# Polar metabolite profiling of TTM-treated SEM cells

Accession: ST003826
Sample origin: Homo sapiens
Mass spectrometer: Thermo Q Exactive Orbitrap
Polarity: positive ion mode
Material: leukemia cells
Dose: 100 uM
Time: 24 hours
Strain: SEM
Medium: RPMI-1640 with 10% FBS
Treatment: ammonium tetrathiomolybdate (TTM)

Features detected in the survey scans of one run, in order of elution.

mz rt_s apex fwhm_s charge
183.113 154 2.7e5 57 -
89.060 154 2.3e5 42 -
381.168 154 2.0e5 17 -
225.160 154 1.8e5 38 -
127.051 154 1.7e5 16 -
198.186 154 1.1e5 15 -
222.077 154 1.1e5 6 -
281.196 154 9.2e4 9 -
517.123 156 6.8e5 17 -
366.076 156 4.0e5 24 -
155.118 156 2.0e5 67 -
269.186 156 1.8e5 15 -
156.102 156 1.7e5 60 -
436.343 156 1.6e5 42 -
227.184 156 1.4e5 15 -
193.061 156 1.4e5 20 -
432.041 156 1.3e5 13 -
282.280 156 1.0e5 6 -
230.248 156 1.0e5 7 -
214.144 156 9.7e4 8 -
196.155 158 1.4e5 12 -
570.459 158 1.2e5 24 -
237.160 158 1.2e5 14 -
332.316 159 2.1e5 53 -
240.143 159 1.3e5 8 -
266.223 159 1.1e5 19 -
158.082 159 9.6e4 7 -
177.066 160 5.1e5 23 -
518.126 160 2.1e5 15 -
400.245 160 1.4e5 16 -
236.048 160 1.3e5 10 -
285.181 160 1.2e5 12 -
185.129 161 2.8e5 23 -
130.087 161 2.0e5 73 -
158.101 161 1.6e5 12 -
163.133 161 1.3e5 22 -
91.055 163 2.9e5 31 -
133.076 163 1.4e5 9 -
199.145 163 1.2e5 21 -
151.087 164 5.6e5 28 -
